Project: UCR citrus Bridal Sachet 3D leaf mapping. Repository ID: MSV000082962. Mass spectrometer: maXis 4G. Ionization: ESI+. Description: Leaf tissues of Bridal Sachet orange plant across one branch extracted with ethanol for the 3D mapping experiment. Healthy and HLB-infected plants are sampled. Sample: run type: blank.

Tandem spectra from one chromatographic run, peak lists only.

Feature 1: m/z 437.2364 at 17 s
216.918	10
239.102	11
250.952	10
270.890	5
288.932	14
346.873	10
347.249	6
352.901	7
364.871	10
369.947	6
371.054	6
381.126	10
417.696	9
422.161	9
428.985	10
435.081	6
437.232	100

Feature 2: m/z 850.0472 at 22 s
139.045	9
169.082	7
178.049	8
230.921	5
456.148	7
458.920	7
472.962	9
512.820	10
523.931	8
539.823	7
543.954	6
561.976	9
563.966	6
600.784	7
603.694	7
631.512	7
655.841	7
655.986	6
656.979	6
658.729	9
675.977	19
676.994	9
693.988	14
703.941	7
711.992	6
736.643	9
761.113	8
783.645	8
807.994	100
808.076	7
808.919	6
808.992	21
809.984	7
812.853	7
813.425	7
850.051	14

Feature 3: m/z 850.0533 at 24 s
157.085	8
227.939	8
245.932	8
316.921	9
347.963	6
357.952	9
393.748	7
403.952	12
526.704	7
530.798	5
542.738	5
561.974	6
562.966	7
596.729	7
610.909	10
648.727	7
663.463	6
675.998	5
676.035	10
700.758	8
718.718	9
740.678	7
753.452	7
767.624	6
798.004	5
807.955	22
808.002	100
809.009	30
809.070	5
810.038	9
850.058	5

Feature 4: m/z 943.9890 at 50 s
355.833	9
460.755	6
517.763	5
584.929	5
706.684	5
738.904	9
753.653	10
759.135	5
802.655	11
819.127	7
830.718	11
840.635	6
840.825	9
841.078	9
854.658	8
943.994	100

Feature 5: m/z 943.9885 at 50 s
373.419	10
474.729	8
498.675	7
635.632	5
707.699	6
722.754	7
725.650	8
728.813	9
735.637	8
736.157	12
745.756	8
753.131	6
766.166	9
766.722	6
828.726	9
838.106	7
844.233	12
866.437	9
870.437	9
926.312	5
943.988	100

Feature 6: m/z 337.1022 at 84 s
163.002	8
239.013	8
242.949	10
249.987	17
259.971	10
260.887	9
262.986	6
263.005	13
264.988	12
277.086	9
288.979	8
308.917	6
337.104	100

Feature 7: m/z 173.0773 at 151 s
106.993	8
131.933	7
143.923	5
148.017	14
150.016	21
173.078	100

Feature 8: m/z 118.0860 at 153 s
103.538	12
118.085	100

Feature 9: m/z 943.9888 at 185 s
115.040	11
120.982	5
320.986	9
342.808	7
342.973	8
346.055	10
362.936	9
398.886	8
448.874	6
491.945	10
555.856	11
557.833	7
589.796	8
619.832	9
624.722	7
624.859	8
654.756	7
655.819	12
715.285	7
730.386	11
766.923	7
768.192	12
768.709	7
786.214	10
789.675	10
790.770	8
802.661	8
808.808	11
813.641	6
814.750	13
818.852	10
828.917	15
836.479	15
889.872	5
900.657	6
943.998	100

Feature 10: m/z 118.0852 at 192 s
118.085	100

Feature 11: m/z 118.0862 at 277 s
115.508	12
118.087	100

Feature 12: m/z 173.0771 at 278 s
145.962	4
149.938	9
151.938	9
157.007	10
167.030	12
168.025	9
173.078	100

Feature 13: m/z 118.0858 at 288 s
100.027	5
106.926	6
107.141	6
118.085	100

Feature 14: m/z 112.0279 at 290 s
84.014	11
87.006	12
88.951	10
90.017	14
90.946	9
93.019	37
98.008	16
100.022	11
103.073	14
108.959	6
112.028	100

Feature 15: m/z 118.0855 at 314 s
117.012	12
117.939	19
118.084	100

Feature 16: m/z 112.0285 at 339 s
82.980	6
84.012	12
89.004	14
93.021	17
94.016	9
98.015	11
99.022	20
112.027	100

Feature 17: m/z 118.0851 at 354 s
98.516	14
118.086	100

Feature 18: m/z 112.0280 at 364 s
75.012	18
90.022	10
93.018	29
99.019	23
100.942	8
106.012	9
112.030	100

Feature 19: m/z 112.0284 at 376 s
84.015	31
88.004	11
93.016	10
97.099	8
99.022	9
110.021	11
112.027	100

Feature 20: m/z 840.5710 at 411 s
89.061	35
115.022	11
128.953	9
131.045	12
133.085	26
134.090	14
160.982	14
173.036	14
177.111	40
191.115	11
193.076	13
200.102	14
205.051	15
235.136	13
277.224	36
279.220	10
323.086	14
365.258	13
375.193	17
399.218	12
479.335	11
513.867	15
516.994	15
570.917	10
574.160	11
585.396	16
610.812	14
629.438	11
698.690	13
705.802	10
749.880	12
784.023	15
784.960	10
824.474	12
824.525	16
840.577	100

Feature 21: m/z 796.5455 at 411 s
87.043	10
89.059	23
133.084	15
147.080	12
175.094	12
177.088	9
209.115	16
243.122	12
288.920	11
305.256	8
310.192	8
320.874	8
389.390	10
419.217	8
420.232	14
420.829	11
423.841	8
434.263	14
465.246	14
466.971	15
471.015	17
471.312	8
471.344	8
501.884	9
509.285	14
521.359	8
554.855	9
626.792	8
632.730	14
648.836	9
737.922	13
758.781	13
779.522	11
780.541	12
781.520	8
796.541	100

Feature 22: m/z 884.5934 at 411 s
89.042	10
90.059	8
105.069	7
121.062	10
121.078	9
124.029	8
133.087	16
175.098	22
177.100	15
177.132	10
217.130	13
222.142	8
233.184	12
260.828	13
261.152	10
265.176	7
271.147	9
288.144	6
336.875	9
342.920	7
345.191	8
348.877	7
365.269	7
389.220	7
410.936	7
427.299	7
446.163	8
455.338	9
546.886	8
585.387	10
643.284	13
681.263	12
693.829	7
750.272	8
868.606	14
884.593	100

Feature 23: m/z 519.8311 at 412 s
89.059	67
90.063	14
106.037	17
113.128	21
124.081	15
127.036	25
131.067	21
133.086	49
134.098	19
147.081	24
166.090	33
177.111	100
199.129	37
210.117	15
218.105	15
221.138	34
232.129	48
243.156	28
252.165	25
254.141	22
276.156	25
294.971	15
326.206	38
346.248	26
370.249	16
388.258	16
393.209	17
408.208	16
409.209	16
476.287	26
481.251	38
500.824	31
509.345	18
509.846	20
511.312	23
511.816	48

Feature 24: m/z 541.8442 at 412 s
87.044	21
89.046	22
89.062	30
133.086	100
134.092	18
147.081	17
166.090	14
168.109	16
175.094	14
177.113	30
199.126	26
210.116	49
211.112	14
221.140	22
230.916	15
232.129	41
243.156	27
254.143	35
259.194	20
265.171	22
266.173	21
276.148	17
304.694	22
327.198	20
327.361	15
344.229	25
349.176	31
360.234	14
437.247	22
459.276	25
481.262	26
498.481	37
507.500	20
531.352	24
533.335	75
533.823	33

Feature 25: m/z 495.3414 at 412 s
87.045	9
89.061	15
102.070	10
130.999	9
131.072	9
132.994	10
133.087	38
155.084	10
177.104	15
188.103	28
199.128	14
210.111	19
221.141	38
232.129	17
243.149	12
252.167	11
254.140	13
259.202	11
265.159	10
276.155	29
283.180	12
305.155	12
327.225	12
349.183	14
365.938	17
389.769	10
407.201	11
451.227	10
481.257	19
484.264	11
486.830	12
487.330	22
487.835	10
489.299	10
493.263	10
493.315	100

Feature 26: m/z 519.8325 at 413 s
89.058	40
124.079	23
133.085	69
134.089	15
144.074	28
148.078	20
161.126	15
177.112	100
178.116	17
188.101	21
199.120	33
210.116	24
221.139	23
232.126	41
239.147	13
252.164	20
254.145	48
265.167	22
276.154	30
293.709	14
298.165	18
299.190	16
314.171	14
326.719	24
370.231	22
393.212	14
432.278	18
437.225	13
460.284	19
481.264	22
495.244	16
498.499	29
508.835	35
511.824	28
512.323	14
519.839	44

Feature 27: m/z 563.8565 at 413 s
87.042	16
89.059	51
124.080	20
133.085	100
155.098	24
166.090	11
177.111	74
188.102	31
199.126	12
210.117	32
211.118	11
219.125	13
221.134	30
232.131	42
254.140	33
265.161	21
276.154	13
283.178	14
328.198	11
344.232	25
349.178	13
381.261	14
397.254	14
437.237	27
476.303	13
481.271	11
489.309	25
547.331	26
552.863	21
553.368	13
553.846	11
554.865	11
555.333	46
555.853	36
561.393	21
563.850	54

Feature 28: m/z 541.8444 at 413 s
80.056	28
89.060	76
133.084	100
134.091	30
147.080	43
152.128	23
177.114	77
178.113	29
210.109	39
221.137	55
243.146	33
254.142	60
265.172	44
274.180	26
276.154	61
295.773	30
298.175	28
299.178	26
300.962	27
303.234	31
326.223	33
327.203	28
348.213	24
393.203	30
415.262	33
451.234	25
474.826	25
481.261	53
485.005	24
503.321	30
522.345	24
525.286	41
526.293	36
531.359	49
531.853	26
539.364	29

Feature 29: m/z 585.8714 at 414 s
87.039	18
89.060	59
102.067	24
133.084	53
148.986	15
153.080	19
166.096	26
177.112	100
188.103	24
191.106	14
199.125	18
221.153	14
222.141	34
243.152	31
265.162	48
274.007	15
289.040	15
298.174	18
320.182	19
344.217	20
348.219	14
349.172	15
353.218	22
374.883	14
381.371	19
415.252	15
452.879	14
476.869	20
495.256	15
522.811	14
569.301	16
577.352	23
582.382	45
583.382	19
583.887	31
585.865	69

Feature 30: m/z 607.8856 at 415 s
89.062	100
133.084	83
166.093	24
177.111	34
178.120	22
186.124	20
190.120	18
199.130	22
208.142	17
210.116	32
221.139	34
232.128	48
250.950	26
254.120	19
254.144	71
265.168	37
284.179	22
298.687	19
300.205	24
303.228	29
310.188	22
347.031	21
347.266	19
386.235	18
400.875	20
405.276	23
488.161	20
541.373	18
541.875	29
570.316	32
588.375	24
596.893	56
599.378	36
605.398	32
606.024	18
607.883	53
